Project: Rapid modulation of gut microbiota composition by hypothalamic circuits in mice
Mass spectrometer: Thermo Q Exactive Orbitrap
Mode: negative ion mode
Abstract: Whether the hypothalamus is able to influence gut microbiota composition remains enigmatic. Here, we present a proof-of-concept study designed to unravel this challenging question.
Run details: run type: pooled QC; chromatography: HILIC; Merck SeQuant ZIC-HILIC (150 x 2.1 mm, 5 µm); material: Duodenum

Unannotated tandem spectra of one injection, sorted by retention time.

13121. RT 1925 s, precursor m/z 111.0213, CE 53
78.9595 (808)
91.9926 (1000)
111.0219 (668)

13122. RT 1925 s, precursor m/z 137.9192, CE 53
57.9145 (151)
61.9883 (1000)
65.9986 (195)
85.0188 (186)
91.9928 (500)
101.0196 (189)
122.9618 (206)

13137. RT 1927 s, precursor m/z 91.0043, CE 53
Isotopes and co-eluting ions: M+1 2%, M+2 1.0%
51.1812 (884)
53.5268 (885)
53.5298 (1000)
64.3909 (920)

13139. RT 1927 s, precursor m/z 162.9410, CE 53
61.9884 (1000)

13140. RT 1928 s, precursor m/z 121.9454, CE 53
61.9883 (1000)

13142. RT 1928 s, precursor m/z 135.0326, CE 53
65.0148 (591)
66.0099 (169)
91.9895 (415)
92.0264 (1000)
99.9273 (423)
135.0333 (789)

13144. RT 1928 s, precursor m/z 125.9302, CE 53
50.5599 (478)
57.4417 (438)
65.9986 (539)
71.5434 (423)
72.0055 (485)
72.1494 (417)
83.8565 (473)
125.9303 (1000)

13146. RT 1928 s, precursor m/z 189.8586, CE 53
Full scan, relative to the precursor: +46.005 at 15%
61.9885 (1000)
91.9903 (588)
105.8853 (313)
143.8667 (440)

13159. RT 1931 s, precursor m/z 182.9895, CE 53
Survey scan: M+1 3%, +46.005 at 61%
68.9959 (1000)
112.9871 (246)

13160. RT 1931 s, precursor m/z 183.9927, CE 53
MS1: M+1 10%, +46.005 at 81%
68.9959 (1000)
69.9993 (502)
112.9871 (100)
113.9903 (200)

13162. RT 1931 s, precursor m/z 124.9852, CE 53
61.9883 (1000)

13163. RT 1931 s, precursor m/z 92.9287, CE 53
65.0146 (682)
65.9987 (578)
92.9291 (1000)

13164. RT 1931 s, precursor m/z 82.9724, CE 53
52.2541 (792)
52.6234 (791)
55.0226 (775)
62.3533 (890)
73.7225 (1000)

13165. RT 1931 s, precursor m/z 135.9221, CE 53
54.3142 (62)
55.8283 (64)
56.0926 (57)
58.3797 (54)
61.8685 (72)
61.9884 (1000)
73.8539 (57)
81.9324 (65)
104.1928 (60)

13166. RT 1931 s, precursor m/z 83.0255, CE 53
51.8431 (83)
68.7668 (88)
73.6070 (82)
83.0256 (1000)

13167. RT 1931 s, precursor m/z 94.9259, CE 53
52.2671 (260)
68.8287 (285)
85.3709 (355)
91.9920 (658)
94.9261 (1000)

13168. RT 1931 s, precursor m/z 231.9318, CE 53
61.9882 (1000)
91.9901 (102)
99.9269 (133)
221.8244 (65)

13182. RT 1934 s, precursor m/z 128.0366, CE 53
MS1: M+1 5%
128.0368 (1000)

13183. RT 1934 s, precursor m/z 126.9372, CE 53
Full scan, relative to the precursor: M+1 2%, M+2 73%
60.0882 (78)
82.9466 (1000)
86.9012 (87)
91.9933 (146)

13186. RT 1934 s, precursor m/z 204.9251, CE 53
52.0363 (61)
61.9883 (1000)
71.8088 (74)
72.4500 (81)
106.4289 (80)
124.2724 (108)
181.2514 (100)

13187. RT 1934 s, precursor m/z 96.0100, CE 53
50.0034 (513)
68.0142 (1000)
91.9879 (159)
91.9930 (262)
96.0102 (214)

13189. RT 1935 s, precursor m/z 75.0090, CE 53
50.8123 (357)
70.0126 (349)
75.0092 (1000)

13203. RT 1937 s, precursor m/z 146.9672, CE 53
61.9883 (1000)

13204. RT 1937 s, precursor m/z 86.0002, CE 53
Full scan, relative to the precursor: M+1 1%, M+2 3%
72.4848 (48)
86.0002 (1000)

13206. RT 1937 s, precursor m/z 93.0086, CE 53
64.0070 (260)
65.0146 (1000)
65.9984 (448)
93.0102 (850)

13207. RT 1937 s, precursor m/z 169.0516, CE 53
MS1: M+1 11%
54.1485 (463)
55.3414 (554)
67.5952 (458)
83.0143 (856)
85.0302 (1000)
109.0305 (558)
111.6149 (644)
115.2456 (577)
133.4391 (590)

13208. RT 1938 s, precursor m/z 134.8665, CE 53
52.9760 (52)
65.0147 (182)
92.0263 (334)
99.9264 (109)
134.8669 (1000)

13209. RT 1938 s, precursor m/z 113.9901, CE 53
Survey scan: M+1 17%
51.0452 (335)
68.9958 (839)
69.9995 (1000)

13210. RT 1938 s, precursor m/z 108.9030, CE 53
91.9905 (1000)

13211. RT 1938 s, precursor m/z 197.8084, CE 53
54.7649 (248)
61.9884 (1000)
68.2532 (337)
105.8569 (344)
162.8409 (581)

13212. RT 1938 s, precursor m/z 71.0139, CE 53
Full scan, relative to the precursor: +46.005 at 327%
59.3619 (172)
62.6754 (171)
71.0139 (1000)

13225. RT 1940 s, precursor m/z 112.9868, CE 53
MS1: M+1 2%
68.9958 (1000)

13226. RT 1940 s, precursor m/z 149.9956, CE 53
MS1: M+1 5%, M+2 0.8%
53.3326 (112)
64.0831 (122)
88.4515 (131)
106.0061 (344)
149.9958 (1000)

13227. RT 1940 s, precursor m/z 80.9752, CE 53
57.1172 (847)
61.2914 (980)
61.3362 (1000)
65.8581 (915)

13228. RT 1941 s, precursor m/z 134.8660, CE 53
64.0111 (58)
65.0146 (78)
92.0263 (343)
99.9273 (71)
134.8669 (1000)

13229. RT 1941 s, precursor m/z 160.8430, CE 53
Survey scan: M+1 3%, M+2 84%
51.1353 (214)
66.6917 (208)
69.3150 (235)
71.8531 (214)
79.0741 (220)
91.9907 (503)
160.8436 (1000)

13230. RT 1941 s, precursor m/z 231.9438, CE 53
55.0726 (51)
61.9884 (1000)
91.9916 (124)
99.9270 (113)
144.8157 (62)

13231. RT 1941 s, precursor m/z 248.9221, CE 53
52.6368 (252)
61.9883 (341)
67.6269 (303)
82.3881 (340)
91.9896 (720)
99.9268 (1000)
149.5047 (331)
165.2761 (301)

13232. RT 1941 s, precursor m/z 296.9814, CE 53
56.9016 (224)
56.9561 (225)
62.0899 (229)
68.9959 (1000)
119.0521 (429)
183.0131 (573)

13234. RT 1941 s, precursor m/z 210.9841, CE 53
50.0137 (606)
54.9529 (710)
91.9924 (1000)
143.8279 (795)

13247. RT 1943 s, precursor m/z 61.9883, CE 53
61.9884 (1000)

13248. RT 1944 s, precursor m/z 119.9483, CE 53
61.9884 (1000)

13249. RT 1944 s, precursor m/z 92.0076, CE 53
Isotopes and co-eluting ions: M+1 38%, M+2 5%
55.7981 (809)
56.9683 (944)
57.0019 (1000)
60.8174 (962)
62.4399 (790)
66.4744 (969)
85.4242 (857)

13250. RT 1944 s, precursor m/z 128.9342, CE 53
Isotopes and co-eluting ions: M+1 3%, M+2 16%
52.0540 (108)
58.8509 (109)
60.6986 (104)
75.2758 (116)
84.9437 (1000)
90.3263 (131)
116.4318 (116)

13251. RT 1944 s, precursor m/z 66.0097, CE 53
56.3755 (12)
56.4148 (15)
66.0098 (1000)

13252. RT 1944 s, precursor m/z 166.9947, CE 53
57.9116 (130)
68.9960 (1000)
93.1048 (149)
131.9730 (171)

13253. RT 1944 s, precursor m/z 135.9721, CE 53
51.2377 (56)
61.9883 (1000)
79.7719 (55)
84.3666 (54)
84.5245 (55)
91.9899 (65)
96.7023 (57)
135.9724 (169)

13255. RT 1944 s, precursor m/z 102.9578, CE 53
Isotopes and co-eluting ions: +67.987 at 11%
53.4642 (470)
59.8348 (546)
61.3754 (434)
61.9884 (1000)
78.7656 (586)
91.5594 (482)
91.9923 (498)
99.7909 (545)

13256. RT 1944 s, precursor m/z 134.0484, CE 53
64.8583 (329)
75.4072 (326)
108.0029 (368)
115.4490 (290)
120.7458 (366)
127.6580 (325)
134.0488 (1000)

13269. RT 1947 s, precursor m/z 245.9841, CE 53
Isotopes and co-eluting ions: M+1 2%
61.9883 (1000)

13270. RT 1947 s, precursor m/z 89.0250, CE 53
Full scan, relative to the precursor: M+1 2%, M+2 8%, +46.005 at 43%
89.0252 (1000)

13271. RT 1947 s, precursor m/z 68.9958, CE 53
50.3328 (852)
54.5807 (1000)
63.4667 (808)

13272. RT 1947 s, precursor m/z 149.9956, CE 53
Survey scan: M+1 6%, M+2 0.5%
51.1444 (980)
56.2617 (856)
61.4438 (814)
76.5864 (887)
79.5575 (992)
106.1448 (917)
107.9349 (912)
128.4360 (820)
132.7645 (1000)

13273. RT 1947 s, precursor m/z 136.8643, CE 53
65.9985 (418)
69.0208 (182)
81.1166 (249)
91.9908 (564)
136.8640 (1000)

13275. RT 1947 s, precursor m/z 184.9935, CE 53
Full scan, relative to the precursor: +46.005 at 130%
68.5607 (171)
68.9958 (1000)
69.5091 (171)
114.9911 (339)
129.0191 (197)

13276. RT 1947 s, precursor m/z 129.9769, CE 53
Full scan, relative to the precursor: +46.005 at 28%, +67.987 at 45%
61.9884 (1000)
91.9924 (152)
127.1197 (133)

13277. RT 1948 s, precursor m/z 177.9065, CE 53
51.8139 (186)
57.5720 (152)
60.5320 (185)
61.9881 (1000)
68.1451 (202)
84.7977 (179)
132.8988 (239)
145.5819 (189)
163.5919 (177)

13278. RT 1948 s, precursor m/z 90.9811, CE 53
50.7271 (1000)
68.7560 (935)
73.4785 (955)
73.9744 (933)

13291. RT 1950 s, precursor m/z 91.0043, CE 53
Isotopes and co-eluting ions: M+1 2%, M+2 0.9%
50.6239 (795)
56.8376 (952)
66.6360 (883)
70.0648 (1000)

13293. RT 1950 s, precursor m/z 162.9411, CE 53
61.9883 (1000)

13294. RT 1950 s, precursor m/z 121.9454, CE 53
61.9883 (1000)

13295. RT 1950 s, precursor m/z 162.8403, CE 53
61.9883 (1000)
91.9926 (41)
162.8406 (89)

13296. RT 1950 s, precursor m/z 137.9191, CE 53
51.9755 (125)
61.9884 (1000)
66.0219 (143)
79.8889 (157)
91.9889 (153)

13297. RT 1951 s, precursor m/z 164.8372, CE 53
55.9925 (338)
61.9885 (1000)
71.9746 (278)
86.8883 (304)
91.9911 (591)
150.8267 (310)

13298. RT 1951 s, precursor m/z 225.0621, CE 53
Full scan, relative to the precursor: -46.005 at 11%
50.6943 (682)
55.8187 (782)
77.2713 (726)
79.4629 (1000)
80.6092 (840)
98.3451 (833)
117.4592 (934)
133.8969 (994)

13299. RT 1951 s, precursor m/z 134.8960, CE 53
65.0146 (438)
86.9089 (229)
91.9902 (628)
92.0261 (1000)
99.9266 (364)
134.8963 (615)

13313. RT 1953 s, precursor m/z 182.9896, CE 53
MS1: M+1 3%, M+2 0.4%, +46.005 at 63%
68.9959 (1000)
112.9871 (262)

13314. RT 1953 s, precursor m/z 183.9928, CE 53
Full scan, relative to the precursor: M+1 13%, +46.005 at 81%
68.9959 (1000)
69.9993 (490)
112.9875 (121)
113.9903 (214)

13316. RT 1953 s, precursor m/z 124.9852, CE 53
61.9883 (1000)
96.9609 (51)

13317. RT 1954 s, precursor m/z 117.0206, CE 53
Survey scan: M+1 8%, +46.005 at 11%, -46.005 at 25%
73.0297 (1000)
91.9912 (220)
99.9269 (598)
117.0207 (280)

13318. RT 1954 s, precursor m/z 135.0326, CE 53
65.0145 (460)
66.0098 (157)
91.9916 (184)
92.0263 (1000)
99.9269 (358)
100.1062 (192)
127.9642 (208)
135.0325 (695)

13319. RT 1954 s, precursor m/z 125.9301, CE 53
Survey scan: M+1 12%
65.9987 (401)
78.0254 (296)
91.9907 (1000)
125.9305 (595)

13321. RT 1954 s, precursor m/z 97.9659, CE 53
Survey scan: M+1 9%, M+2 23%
54.0243 (401)
56.0759 (368)
61.9885 (1000)
63.5965 (427)
65.5422 (392)
73.5145 (455)
80.8108 (474)
89.6968 (433)

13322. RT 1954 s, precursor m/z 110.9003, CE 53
58.0763 (587)
72.5593 (655)
78.9594 (1000)
